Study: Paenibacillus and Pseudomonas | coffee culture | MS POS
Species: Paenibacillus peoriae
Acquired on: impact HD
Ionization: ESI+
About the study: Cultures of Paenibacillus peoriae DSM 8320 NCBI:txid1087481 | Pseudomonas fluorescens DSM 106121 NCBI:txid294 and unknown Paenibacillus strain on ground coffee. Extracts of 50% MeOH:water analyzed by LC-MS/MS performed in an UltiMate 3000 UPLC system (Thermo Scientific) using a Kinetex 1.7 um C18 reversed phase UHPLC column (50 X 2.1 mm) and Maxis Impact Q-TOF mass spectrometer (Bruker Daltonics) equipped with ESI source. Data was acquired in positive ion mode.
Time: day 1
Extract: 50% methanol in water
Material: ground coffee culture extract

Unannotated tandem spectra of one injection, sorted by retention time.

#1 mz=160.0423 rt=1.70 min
[80.9841,15%]
[88.9912,39%]
[93.0112,13%]
[98.9299,14%]
[110.9890,13%]
[115.0119,7%]
[116.9448,6%]
[116.9925,11%]
[117.0161,21%]
[118.0233,6%]
[130.0266,47%]
[132.0416,12%]
[146.0484,10%]
[160.0419,100%]

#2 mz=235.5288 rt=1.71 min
[116.9911,12%]
[122.0198,8%]
[124.9507,18%]
[132.9207,10%]
[135.0064,26%]
[142.9646,13%]
[144.9916,18%]
[160.9781,13%]
[163.0056,100%]
[164.0107,14%]
[184.9814,12%]
[188.0418,9%]
[230.9933,15%]
[233.0746,8%]

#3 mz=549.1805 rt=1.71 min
[135.0062,2%]
[138.0290,4%]
[144.9931,2%]
[163.0058,55%]
[164.0096,5%]
[195.0591,100%]
[196.0621,11%]
[197.0995,2%]
[273.0084,1%]
[411.0512,2%]
[429.0612,2%]

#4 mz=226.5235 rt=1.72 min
[116.9908,17%]
[126.0151,16%]
[135.0050,32%]
[137.0695,17%]
[142.9640,20%]
[144.9923,16%]
[163.0074,100%]
[164.0384,18%]
[164.0751,16%]
[178.0932,18%]
[206.0904,21%]
[208.0707,16%]
[215.0686,27%]
[224.1031,28%]

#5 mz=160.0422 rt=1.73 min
[80.9845,18%]
[88.9916,24%]
[93.0104,13%]
[98.9295,11%]
[110.9891,16%]
[115.0123,11%]
[116.9923,8%]
[117.0155,30%]
[118.0219,8%]
[130.0263,55%]
[131.0327,8%]
[132.0411,15%]
[135.0054,11%]
[160.0421,100%]

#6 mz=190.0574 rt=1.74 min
[80.9840,14%]
[94.0185,24%]
[95.0030,16%]
[107.0294,25%]
[122.0198,62%]
[123.0242,15%]
[144.0441,77%]
[145.0507,13%]
[147.0331,22%]
[148.0392,16%]
[162.0609,15%]
[187.0681,16%]
[188.0773,100%]
[190.0573,37%]

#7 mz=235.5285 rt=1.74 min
[88.9906,7%]
[116.9919,11%]
[124.9502,17%]
[132.9197,7%]
[135.0058,29%]
[142.9664,15%]
[144.9914,12%]
[150.9335,10%]
[160.9792,10%]
[163.0060,100%]
[164.0084,10%]
[212.9825,8%]
[230.9940,16%]
[233.0724,7%]

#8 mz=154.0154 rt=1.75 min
[72.8854,8%]
[90.9015,14%]
[93.9831,36%]
[107.9998,7%]
[110.0168,11%]
[111.9967,100%]
[112.9994,7%]
[124.0349,8%]
[132.9199,8%]
[134.0213,33%]
[135.0546,9%]
[150.9322,7%]
[152.0353,9%]
[152.0722,20%]

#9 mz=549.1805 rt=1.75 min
[135.0069,2%]
[138.0286,3%]
[144.9923,2%]
[163.0060,49%]
[164.0094,4%]
[195.0591,100%]
[196.0623,10%]
[273.0085,1%]
[411.0503,2%]
[429.0619,3%]

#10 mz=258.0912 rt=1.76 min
[98.0510,27%]
[98.9299,100%]
[108.0015,23%]
[116.9438,50%]
[116.9926,13%]
[122.0195,41%]
[132.9190,20%]
[134.9591,20%]
[135.0066,26%]
[137.0216,45%]
[150.9336,12%]
[158.9619,13%]
[163.0060,52%]
[258.0906,82%]

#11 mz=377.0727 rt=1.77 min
[110.0261,7%]
[116.9935,7%]
[135.0061,23%]
[136.0105,7%]
[144.9917,14%]
[163.0054,100%]
[164.0096,19%]
[195.0594,44%]
[212.9798,7%]
[215.0269,10%]
[236.9827,8%]
[254.9998,12%]
[273.0079,21%]
[377.0747,44%]

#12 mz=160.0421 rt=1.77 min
[88.9911,36%]
[93.0111,7%]
[98.9300,14%]
[110.9880,11%]
[115.0122,11%]
[116.9937,9%]
[117.0165,26%]
[118.0245,9%]
[130.0257,39%]
[131.0323,8%]
[132.0421,13%]
[135.0053,11%]
[146.0478,10%]
[160.0419,100%]
